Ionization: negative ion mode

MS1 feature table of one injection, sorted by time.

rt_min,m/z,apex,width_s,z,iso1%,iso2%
8.62,129.867,7.7e0,4,-,-,-
8.62,171.890,5.1e0,4,-,-,-
8.62,168.869,3.2e0,5,-,-,-
8.62,126.869,3.0e0,4,-,-,-
8.62,141.932,3.0e0,6,-,-,-
8.63,150.917,3.0e0,3,-,-,-
8.63,900.562,2.0e0,4,-,-,-
8.63,134.894,1.4e1,5,-,-,-
8.63,190.923,1.1e1,6,-,-,-
8.63,160.836,1.0e1,5,-,-,-
8.64,126.937,5.1e0,6,-,-,-
8.64,137.918,2.0e0,7,-,-,-
8.65,134.899,1.2e1,9,-,-,-
8.65,138.871,3.5e0,4,-,-,-
8.67,145.929,1.8e1,6,-,-,-
8.67,123.905,8.1e0,7,-,-,-
8.67,649.148,4.1e0,4,-,-,-
8.67,197.861,3.0e0,6,-,-,-
8.67,999.538,2.0e0,4,-,-,-
8.68,125.874,3.0e1,15,-,-,-
8.68,102.950,2.4e1,4,-,-,-
8.68,112.986,9.1e0,4,-,-,-
8.68,143.867,7.9e0,3,-,-,-
8.68,186.853,4.1e0,5,-,-,-
8.69,101.937,1.3e1,4,-,-,-
8.69,178.982,1.1e1,4,-,-,-
8.70,206.975,1.5e1,4,-,-,-
8.70,144.923,1.4e1,7,-,-,-
8.70,1926.911,2.0e0,3,-,-,-
8.70,545.762,2.0e0,6,-,-,-
8.71,161.861,1.0e1,6,-,-,-
8.71,151.881,5.3e0,6,-,-,-
8.71,169.875,5.1e0,5,-,-,-
8.73,135.897,1.0e1,3,-,-,-
8.73,208.829,4.1e0,6,-,-,-
8.74,101.921,3.0e0,4,-,-,-
8.74,160.841,1.2e1,5,-,-,-
8.74,217.860,1.0e1,5,-,-,-
8.74,203.843,3.0e0,3,-,-,-
8.74,160.913,3.0e0,4,-,-,-
8.74,699.618,2.0e0,5,-,-,-
8.76,176.872,4.1e0,7,-,-,-
8.76,179.847,4.1e0,3,-,-,-
8.76,622.566,3.0e0,3,-,-,-
8.76,245.788,3.0e0,4,-,-,-
8.76,107.904,2.0e0,4,-,-,-
8.77,146.939,2.1e1,6,-,-,-
8.78,141.868,8.1e0,5,-,-,-
8.78,153.875,6.1e0,4,-,-,-
8.78,174.822,3.0e0,4,-,-,-
8.79,176.837,5.1e0,4,-,-,-
8.79,169.883,3.0e0,3,-,-,-
8.79,206.970,1.5e1,4,-,-,-
8.80,102.949,3.3e1,11,-,-,-
8.80,162.982,1.1e1,7,-,-,-
8.80,173.871,9.8e0,4,-,-,-
8.80,218.865,9.8e0,7,-,-,-
8.80,132.921,3.0e0,5,-,-,-
8.80,192.925,2.0e0,5,-,-,-
8.82,161.864,8.1e0,7,-,-,-
8.82,214.864,3.0e0,4,-,-,-
8.82,158.905,3.0e0,3,-,-,-
8.83,125.930,1.6e1,5,-,-,-
8.83,118.993,9.7e0,10,-,-,-
8.83,126.933,7.6e0,5,-,-,-
8.84,137.009,3.6e1,14,-,-,-
8.84,168.835,1.3e1,3,-,-,-
8.84,197.860,7.0e0,3,-,-,-
8.84,646.650,2.0e0,5,-,-,-
8.85,134.893,2.2e1,9,-,-,-
8.85,151.876,6.1e0,5,-,-,-
8.86,189.859,6.1e0,4,-,-,-
8.87,127.870,2.1e1,8,-,-,-
8.88,162.841,1.6e1,16,-,-,-
8.88,141.871,1.5e1,3,-,-,-
8.88,134.988,1.1e1,7,-,-,-
8.88,153.871,1.0e1,3,-,-,-
8.89,103.916,1.2e1,4,-,-,-
8.89,215.871,9.1e0,5,-,-,-
8.90,174.883,6.6e0,4,-,-,-
8.90,178.930,2.0e0,4,-,-,-
8.90,206.973,2.1e1,6,-,-,-
8.90,183.017,1.0e1,6,-,-,-
8.90,153.866,5.1e0,5,-,-,-
8.91,123.904,7.1e0,6,-,-,-
8.91,122.890,6.1e0,10,-,-,-
8.91,162.932,4.1e0,3,-,-,-
8.92,122.897,8.1e0,7,-,-,-
8.94,118.933,6.1e0,4,-,-,-
8.95,556.016,1.7e1,5,-,-,-
8.95,112.985,8.1e0,7,-,-,-
8.96,134.895,2.1e1,8,-,-,-
8.96,528.091,1.9e1,6,-,-,-
8.96,512.029,1.8e1,5,-,-,-
8.96,207.837,9.9e0,7,-,-,-
8.96,114.942,9.2e0,8,-,-,-
8.96,684.954,6.1e0,3,-,-,-
8.97,125.873,3.0e1,16,-,-,-
8.97,178.979,1.0e1,7,-,-,-
8.99,122.890,6.1e0,10,-,-,-
9.00,173.872,1.2e1,3,-,-,-
9.00,405.262,5.9e0,4,-,-,-
9.01,216.857,8.7e0,6,-,-,-
9.01,502.083,1.0e1,6,-,-,-
9.01,101.942,7.3e0,2,-,-,-
9.03,125.927,1.6e1,10,-,-,-
9.03,183.017,1.2e1,4,-,-,-
9.03,143.867,7.1e0,11,-,-,-
9.04,118.990,9.1e0,5,-,-,-
9.05,127.868,2.2e1,6,-,-,-
9.05,146.937,1.3e1,3,-,-,-
9.05,580.079,6.1e0,3,-,-,-
9.05,155.853,2.1e0,4,-,-,-
9.06,511.095,1.7e1,3,-,-,-
9.06,532.102,1.2e1,4,-,-,-
9.06,448.324,5.1e0,4,-,-,-
9.06,119.909,3.0e0,5,-,-,-
9.07,144.928,2.0e1,5,-,-,-
9.07,129.869,6.1e0,5,-,-,-
9.07,272.799,4.1e0,4,-,-,-
9.07,138.876,3.0e0,5,-,-,-
9.11,293.176,2.7e1,7,-,-,-
9.11,221.153,2.6e1,5,-,-,-
9.11,112.986,1.0e1,4,-,-,-
9.12,368.973,1.2e1,16,-,-,-
9.12,215.870,6.1e0,5,-,-,-
9.12,556.012,1.1e1,10,-,-,-
9.13,125.930,1.7e1,6,-,-,-
9.14,115.920,3.8e1,16,-,-,-
9.14,172.867,1.0e1,9,-,-,-
9.15,150.908,5.1e0,5,-,-,-
9.16,125.925,1.5e1,5,-,-,-
9.17,134.988,1.0e1,7,-,-,-
9.17,183.015,1.0e1,5,-,-,-
9.17,145.929,1.6e1,5,-,-,-
9.17,216.854,7.1e0,4,-,-,-
9.17,157.863,6.0e0,5,-,-,-
9.18,117.928,2.2e1,10,-,-,-
9.18,160.842,1.3e1,5,-,-,-
9.18,168.991,3.0e0,2,-,-,-
9.19,206.976,1.9e1,3,-,-,-
9.19,172.833,1.1e1,3,-,-,-
9.19,163.861,8.1e0,4,-,-,-
9.20,125.875,2.5e1,8,-,-,-
9.20,152.899,5.1e0,5,-,-,-
9.20,126.931,4.1e0,4,-,-,-
9.21,136.896,1.2e1,4,-,-,-
9.21,339.207,9.1e0,4,-,-,-
9.21,199.856,9.1e0,4,-,-,-
9.21,528.080,8.1e0,6,-,-,-
9.21,134.994,7.1e0,6,-,-,-
9.23,165.897,5.1e0,6,-,-,-
9.23,102.949,2.9e1,17,-,-,-
9.23,218.868,9.1e0,5,-,-,-
9.26,236.107,1.9e1,5,-,-,-
9.27,137.009,4.0e1,41,-,-,-
9.27,520.051,8.9e0,3,-,-,-
9.27,190.883,5.1e0,5,-,-,-
9.28,144.924,1.3e1,2,-,-,-
9.28,146.932,1.1e1,6,-,-,-
9.28,122.893,8.1e0,4,-,-,-
9.28,532.100,7.1e0,7,-,-,-
9.28,100.932,2.6e1,45,-,-,-
9.28,188.852,4.1e0,6,-,-,-
9.29,117.926,2.7e1,4,-,-,-
9.29,229.018,5.1e0,4,-,-,-
9.30,161.865,1.3e1,5,-,-,-
9.30,178.979,1.1e1,8,-,-,-
9.32,174.877,1.6e1,7,-,-,-
9.33,114.936,1.7e1,16,-,-,-
9.33,162.983,1.2e1,9,-,-,-
9.33,183.014,1.2e1,8,-,-,-
9.34,173.875,1.3e1,5,-,-,-
9.34,157.867,5.5e0,5,-,-,-
9.35,134.895,2.3e1,7,-,-,-
9.35,179.858,4.1e0,4,-,-,-
9.36,141.870,1.0e1,4,-,-,-
9.36,123.900,6.1e0,3,-,-,-
9.37,172.826,9.1e0,4,-,-,-
9.37,137.903,4.1e0,7,-,-,-
9.38,144.921,1.7e1,3,-,-,-
9.39,162.841,1.5e1,8,-,-,-
9.39,118.930,9.1e0,4,-,-,-
9.39,103.922,1.4e1,7,-,-,-
9.39,122.896,8.1e0,4,-,-,-
9.40,207.841,8.1e0,4,-,-,-
9.41,145.930,1.4e1,10,-,-,-
9.41,134.986,1.1e1,4,-,-,-
9.42,125.877,3.1e1,7,-,-,-
9.42,163.867,7.7e0,3,-,-,-
9.44,125.932,1.2e1,3,-,-,-
9.44,153.871,7.1e0,6,-,-,-
9.44,152.901,7.1e0,4,-,-,-
9.44,234.867,3.0e0,4,-,-,-
9.45,160.846,1.8e1,6,-,-,-
9.45,197.807,1.3e1,4,-,-,-
9.45,174.880,1.1e1,6,-,-,-
9.45,178.974,1.1e1,4,-,-,-
9.45,170.836,8.1e0,5,-,-,-
9.46,236.113,1.7e1,5,-,-,-
9.46,165.856,3.0e0,4,-,-,-
9.47,162.841,1.4e1,3,-,-,-
9.47,469.773,4.1e0,7,-,-,-
9.47,107.908,2.0e0,4,-,-,-
9.48,125.875,3.8e1,10,-,-,-
9.48,146.934,2.3e1,6,-,-,-
9.49,127.869,2.4e1,6,-,-,-
9.49,134.989,1.1e1,5,-,-,-
9.49,317.791,7.1e0,4,-,-,-
9.50,134.896,1.7e1,6,-,-,-
9.50,135.908,1.3e1,7,-,-,-
9.50,339.196,1.2e1,7,-,-,-
9.50,128.926,7.1e0,5,-,-,-
9.50,380.978,4.1e0,4,-,-,-
9.50,175.869,6.1e0,7,-,-,-
9.51,190.925,1.2e1,4,-,-,-
9.51,159.866,8.0e0,4,-,-,-
9.51,129.868,6.7e0,3,-,-,-
9.52,199.806,1.3e1,3,-,-,-
9.52,168.989,1.1e1,2,-,-,-
9.53,160.843,1.8e1,7,-,-,-
9.53,272.810,4.6e0,4,-,-,-
9.53,158.842,2.0e0,4,-,-,-
9.53,1123.297,2.0e0,5,-,-,-
9.54,145.930,1.2e1,2,-,-,-
9.55,170.829,8.1e0,3,-,-,-
9.55,171.926,3.0e0,4,-,-,-
9.55,120.911,3.0e0,5,-,-,-
9.56,197.812,1.6e1,4,-,-,-
9.56,307.852,5.1e0,5,-,-,-
9.56,103.956,2.0e0,5,-,-,-
9.56,183.017,1.0e1,3,-,-,-
9.56,188.903,4.1e0,4,-,-,-
9.56,285.785,2.0e0,4,-,-,-
9.57,206.976,1.6e1,9,-,-,-
9.57,143.866,7.1e0,4,-,-,-
9.57,695.629,2.0e0,4,-,-,-
9.57,342.806,2.0e0,5,-,-,-
9.58,406.278,3.0e0,3,-,-,-
9.58,151.879,3.0e0,4,-,-,-
9.58,132.869,3.0e0,7,-,-,-
9.59,162.842,1.9e1,11,-,-,-
9.59,215.866,8.1e0,3,-,-,-
9.60,134.898,1.4e1,4,-,-,-
9.60,155.861,5.1e0,2,-,-,-
9.60,171.872,4.1e0,3,-,-,-
9.61,164.844,7.0e0,3,-,-,-
9.61,117.930,2.7e1,29,-,-,-
9.61,161.869,1.5e1,4,-,-,-
9.61,195.810,1.4e1,7,-,-,-
9.61,112.980,5.1e0,6,-,-,-
9.61,322.821,4.3e0,3,-,-,-
9.62,127.872,1.8e1,7,-,-,-
9.63,205.845,1.0e1,4,-,-,-
9.63,339.195,9.1e0,3,-,-,-
9.63,135.903,8.0e0,3,-,-,-
9.63,153.875,6.1e0,6,-,-,-
9.63,357.797,3.0e0,5,-,-,-
9.64,174.877,1.8e1,4,-,-,-
9.64,114.940,8.1e0,4,-,-,-
9.64,154.876,2.0e0,5,-,-,-
9.65,134.991,1.1e1,6,-,-,-
9.65,123.903,7.1e0,6,-,-,-
9.65,129.938,2.0e0,5,-,-,-
9.65,120.899,2.0e0,9,-,-,-
9.66,100.932,2.9e1,18,-,-,-
9.66,134.894,2.2e1,12,-,-,-
9.66,145.927,1.7e1,4,-,-,-
9.66,197.812,1.6e1,5,-,-,-
9.66,124.905,3.0e0,5,-,-,-
9.66,191.839,2.0e0,4,-,-,-
9.67,151.918,5.1e0,6,-,-,-
9.67,219.854,3.0e0,3,-,-,-
9.67,740.595,3.0e0,5,-,-,-
9.67,125.927,1.9e1,4,-,-,-
9.67,168.838,1.1e1,2,-,-,-
9.67,164.837,8.1e0,4,-,-,-
9.67,177.843,5.2e0,4,-,-,-
9.67,437.731,5.1e0,4,-,-,-
9.67,1191.322,2.0e0,5,-,-,-
9.68,162.977,1.3e1,5,-,-,-
9.68,272.792,8.1e0,5,-,-,-
9.68,656.646,3.0e0,2,-,-,-
9.69,127.871,2.4e1,10,-,-,-
9.69,161.911,6.2e0,5,-,-,-
9.69,178.845,3.0e0,3,-,-,-
9.72,624.614,4.1e0,4,-,-,-
9.72,182.860,3.5e0,4,-,-,-
9.73,125.874,3.0e1,18,-,-,-
9.73,161.865,1.2e1,5,-,-,-
9.74,195.814,1.5e1,3,-,-,-
9.74,134.987,1.0e1,9,-,-,-
9.74,199.812,9.7e0,7,-,-,-
9.74,814.414,3.0e0,3,-,-,-
9.74,270.858,3.0e0,3,-,-,-
9.75,118.993,9.1e0,10,-,-,-
9.76,102.948,2.7e1,13,-,-,-
9.76,265.153,1.1e1,3,-,-,-
9.76,126.942,5.1e0,6,-,-,-
9.76,124.895,4.1e0,6,-,-,-
9.76,183.860,2.0e0,5,-,-,-
9.77,170.837,1.4e1,6,-,-,-
9.77,190.923,5.1e0,4,-,-,-
9.77,144.894,4.8e0,4,-,-,-
9.77,322.844,2.0e0,3,-,-,-
9.78,162.980,1.7e1,4,-,-,-
9.78,168.839,8.1e0,4,-,-,-
9.78,180.866,7.2e0,2,-,-,-
9.78,114.941,1.7e1,5,-,-,-
9.78,130.891,5.1e0,3,-,-,-
9.78,126.878,3.0e0,3,-,-,-
9.79,101.942,8.5e0,2,-,-,-
9.79,122.894,8.1e0,4,-,-,-
9.79,189.860,6.1e0,5,-,-,-
9.80,136.893,1.0e1,6,-,-,-
9.80,199.856,9.1e0,5,-,-,-
9.80,112.980,8.3e0,3,-,-,-
9.81,103.922,1.5e1,10,-,-,-
9.81,158.848,3.8e0,4,-,-,-
9.82,171.939,4.1e0,8,-,-,-
9.83,126.883,3.0e0,7,-,-,-
9.83,125.929,1.7e1,12,-,-,-
9.83,173.870,1.5e1,6,-,-,-
9.83,207.838,1.4e1,5,-,-,-
9.83,165.850,5.1e0,5,-,-,-
9.83,145.862,3.0e0,4,-,-,-
9.83,494.704,2.0e0,4,-,-,-
9.84,197.808,1.6e1,4,-,-,-
9.84,429.800,5.1e0,6,-,-,-
9.85,141.869,1.4e1,6,-,-,-
9.85,103.925,1.2e1,4,-,-,-
9.85,126.883,3.0e0,7,-,-,-
9.85,501.135,3.0e0,3,-,-,-
9.87,137.009,3.5e1,12,-,-,-
9.87,117.928,2.8e1,36,-,-,-
9.87,160.844,1.8e1,15,-,-,-
9.87,159.866,1.7e1,3,-,-,-
9.87,293.161,5.1e0,3,-,-,-
9.88,190.842,6.1e0,4,-,-,-
9.88,143.865,6.1e0,6,-,-,-
9.88,260.773,2.0e0,5,-,-,-
9.89,146.939,1.2e1,6,-,-,-
9.89,262.864,6.1e0,4,-,-,-
9.89,226.988,3.0e0,4,-,-,-
9.89,144.929,1.5e1,3,-,-,-
9.89,135.901,1.0e1,3,-,-,-
9.89,485.286,1.0e1,6,-,-,-
9.89,145.928,9.9e0,4,-,-,-
9.89,142.909,3.0e0,3,-,-,-
9.90,127.874,2.7e1,4,-,-,-
9.91,206.971,1.5e1,6,-,-,-
9.91,187.980,4.1e0,5,-,-,-
9.92,100.936,2.1e1,5,-,-,-
9.92,340.211,4.1e0,2,-,-,-
9.92,126.883,3.0e0,7,-,-,-
9.92,130.885,3.0e0,6,-,-,-
9.93,195.817,1.2e1,6,-,-,-
9.93,134.983,7.1e0,3,-,-,-
9.94,199.852,1.3e1,4,-,-,-
9.94,265.144,9.1e0,5,-,-,-
9.94,171.878,4.1e0,3,-,-,-
9.94,344.876,3.0e0,6,-,-,-
9.95,112.984,6.1e0,3,-,-,-
9.96,144.920,1.0e1,3,-,-,-
9.96,556.609,3.0e0,5,-,-,-
9.96,147.928,2.0e0,6,-,-,-
9.97,153.862,6.1e0,4,-,-,-
9.97,177.847,6.1e0,5,-,-,-
9.97,144.868,4.1e0,5,-,-,-
9.98,197.807,1.8e1,10,-,-,-
9.99,141.863,8.1e0,5,-,-,-
9.99,151.881,7.1e0,4,-,-,-
9.99,831.528,4.1e0,4,-,-,-
9.99,154.866,3.0e0,5,-,-,-
9.99,103.927,1.1e1,4,-,-,-
9.99,172.835,1.0e1,4,-,-,-
10.00,113.927,6.4e0,6,-,-,-
10.01,183.015,1.5e1,5,-,-,-
10.01,134.988,1.1e1,9,-,-,-
10.01,122.897,1.0e1,3,-,-,-
10.01,159.873,1.0e1,5,-,-,-
10.01,164.840,7.1e0,3,-,-,-
10.01,1614.972,2.0e0,4,-,-,-
10.02,146.934,9.9e0,4,-,-,-
10.02,134.991,9.1e0,6,-,-,-
10.02,378.776,6.1e0,4,-,-,-
10.03,100.932,2.7e1,4,-,-,-
10.03,143.991,5.1e0,8,-,-,-
10.04,135.896,1.4e1,4,-,-,-
10.04,118.923,1.3e1,4,-,-,-
10.04,162.981,1.2e1,3,-,-,-
10.04,138.902,4.1e0,5,-,-,-
10.05,161.871,1.1e1,4,-,-,-
10.05,218.854,9.1e0,6,-,-,-
10.05,118.990,6.1e0,5,-,-,-
10.06,146.936,1.3e1,8,-,-,-
10.07,102.947,2.3e1,5,-,-,-
10.07,171.900,4.1e0,4,-,-,-
10.08,112.982,1.0e1,2,-,-,-
10.08,179.843,8.1e0,7,-,-,-
